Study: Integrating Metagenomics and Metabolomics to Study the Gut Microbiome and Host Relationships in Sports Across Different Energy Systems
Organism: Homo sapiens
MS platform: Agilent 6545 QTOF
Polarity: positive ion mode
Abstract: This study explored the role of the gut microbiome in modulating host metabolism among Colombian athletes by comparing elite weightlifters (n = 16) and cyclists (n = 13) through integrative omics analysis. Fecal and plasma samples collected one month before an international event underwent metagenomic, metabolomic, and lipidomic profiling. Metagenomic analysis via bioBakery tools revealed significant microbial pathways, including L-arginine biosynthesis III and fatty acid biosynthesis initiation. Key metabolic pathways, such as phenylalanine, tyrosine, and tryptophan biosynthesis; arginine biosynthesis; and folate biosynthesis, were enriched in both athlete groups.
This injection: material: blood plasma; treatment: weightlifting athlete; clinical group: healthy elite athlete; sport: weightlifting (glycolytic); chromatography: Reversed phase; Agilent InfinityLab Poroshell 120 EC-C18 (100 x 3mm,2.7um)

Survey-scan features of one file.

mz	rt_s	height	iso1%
223.170	853	2.5e3	-
352.357	853	2.5e3	-
134.105	853	2.2e3	-
521.421	853	1.9e3	-
93.956	853	1.8e3	-
441.297	853	1.4e3	-
799.635	853	1.2e3	-
501.394	854	8.3e3	36
374.304	854	7.2e3	31
541.387	854	5.2e3	-
109.101	854	3.8e3	-
788.558	854	3.8e3	-
778.572	854	1.9e3	-
123.117	854	1.9e3	-
816.634	854	1.8e3	-
101.060	854	1.6e3	-
878.476	854	1.2e3	-
400.249	855	5.4e3	-
205.123	855	3.1e3	-
132.102	855	2.5e3	-
524.394	855	1.2e3	-
904.479	856	7.1e3	-
531.367	856	4.2e3	-
530.369	856	3.2e3	-
886.497	856	2.3e3	-
298.364	856	1.5e3	-
105.033	856	1.4e3	-
117.091	856	1.3e3	-
594.486	856	1.3e3	-
433.330	856	1.2e3	-
263.238	857	2.8e3	-
733.608	857	2.4e3	-
473.325	857	2.0e3	-
433.367	857	1.7e3	-
235.206	857	1.1e3	-
509.382	858	8.4e3	34
281.248	858	6.8e3	-
387.311	858	5.9e3	-
403.358	858	5.6e3	26
479.372	858	3.6e3	-
848.595	858	3.0e3	-
421.368	858	2.9e3	-
415.357	858	1.8e3	-
407.335	858	1.7e3	-
327.201	858	1.7e3	-
872.538	858	1.3e3	-
899.495	858	1.2e3	-
326.307	859	3.7e3	-
475.379	859	3.1e3	-
313.274	859	2.6e3	-
283.175	859	2.2e3	-
439.381	859	1.6e3	-
865.490	859	1.4e3	-
776.571	859	1.4e3	-
800.604	859	1.3e3	-
122.054	859	1.3e3	-
478.330	860	3.9e3	-
885.500	860	2.3e3	-
728.590	860	2.2e3	-
163.075	860	1.6e3	-
617.473	860	1.4e3	-
810.717	860	1.4e3	-
428.338	861	3.9e3	47
889.528	861	2.2e3	-
87.936	861	1.7e3	-
223.170	861	1.6e3	-
755.606	861	1.5e3	-
579.499	861	1.4e3	-
824.647	861	1.2e3	-
868.516	861	1.1e3	-
482.406	862	6.9e3	31
562.424	862	4.6e3	50
450.320	862	4.3e3	-
195.123	862	3.1e3	-
751.551	862	1.9e3	-
502.330	862	1.6e3	-
743.615	862	1.5e3	-
448.349	862	1.4e3	-
486.346	862	1.3e3	-
517.388	862	1.2e3	-
75.954	862	1.1e3	-
475.340	863	4.0e3	-
555.365	863	2.0e3	-
90.935	863	1.2e3	-
952.479	863	1.1e3	-
732.606	864	5.8e3	47
568.429	864	4.3e3	60
788.557	864	4.2e3	-
438.379	864	4.2e3	-
461.324	864	3.2e3	-
633.471	864	2.3e3	-
835.659	864	2.1e3	-
921.456	864	2.0e3	-
506.360	864	1.6e3	-
745.556	864	1.6e3	-
794.519	864	1.6e3	-
878.486	864	1.5e3	-
727.572	864	1.3e3	-
770.512	864	1.2e3	-
865.532	864	1.2e3	-
853.556	864	1.2e3	-
326.163	865	4.1e3	-
147.081	865	2.5e3	-
84.946	865	2.2e3	-
800.615	865	2.1e3	-
568.478	865	2.0e3	-
742.625	865	1.8e3	-
878.468	865	1.5e3	-
824.612	865	1.4e3	-
731.541	865	1.4e3	-
829.553	865	1.3e3	-
449.363	866	6.8e3	30
547.521	866	4.9e3	-
755.577	866	2.9e3	-
726.546	866	2.1e3	-
833.649	866	1.5e3	-
74.938	866	1.3e3	-
601.480	866	1.3e3	-
467.374	867	6.8e3	48
420.216	867	5.6e3	-
121.028	867	3.4e3	-
431.352	867	2.8e3	-
296.128	867	2.6e3	-
565.410	867	2.3e3	-
745.626	867	1.5e3	-
437.194	867	1.5e3	-
377.327	867	1.4e3	-
720.550	867	1.2e3	-
355.070	868	4.2e3	-
425.364	868	1.7e3	-
719.537	868	1.7e3	-
887.508	868	1.6e3	-
339.272	868	1.4e3	-
587.513	869	2.4e3	-
716.562	869	1.8e3	-
400.416	869	1.7e3	-
888.485	869	1.4e3	-
485.350	869	1.3e3	-
158.154	869	1.3e3	-
533.455	869	1.2e3	-
716.518	870	7.7e3	41
279.093	870	2.7e3	-
338.377	870	2.5e3	-
587.426	870	1.7e3	82
717.560	870	1.6e3	-
905.482	871	5.0e3	-
766.533	871	4.1e3	-
153.127	871	3.2e3	-
378.335	871	2.7e3	-
263.237	871	2.4e3	-
565.913	871	2.2e3	-
115.964	871	1.8e3	-
755.599	871	1.8e3	-
611.367	871	1.6e3	-
281.248	872	5.8e3	-
135.117	872	3.4e3	-
463.340	872	3.3e3	-
769.557	872	2.6e3	-
413.304	872	2.1e3	-
103.955	872	2.0e3	-
916.514	872	1.2e3	-
533.382	873	5.5e3	-
471.368	873	3.5e3	-
864.492	873	2.6e3	-
829.553	873	1.4e3	-
121.072	873	1.3e3	-
100.957	874	7.2e3	-
493.350	874	5.2e3	-
453.357	874	3.5e3	-
684.563	874	2.6e3	56
689.561	874	1.9e3	-
861.500	874	1.9e3	-
905.513	874	1.4e3	-
854.465	874	1.4e3	72
672.488	875	8.6e3	39
552.403	875	3.6e3	-
805.610	875	2.9e3	-
477.358	875	2.5e3	-
751.558	875	1.5e3	-
376.319	875	1.5e3	-
863.510	875	1.5e3	-
251.201	875	1.4e3	-
748.579	875	1.4e3	-
768.696	875	1.2e3	-
507.367	876	6.0e3	28
507.272	876	3.9e3	-
121.040	876	2.4e3	-
391.357	876	2.0e3	-
543.900	876	1.9e3	-
777.469	876	1.3e3	-
336.326	877	6.5e3	27
390.315	877	4.0e3	-
433.367	877	2.1e3	-
297.242	877	1.7e3	-
319.299	877	1.7e3	-
865.524	877	1.6e3	-
374.303	877	1.6e3	-
354.337	877	1.5e3	-
878.462	877	1.5e3	-
340.350	877	1.5e3	-
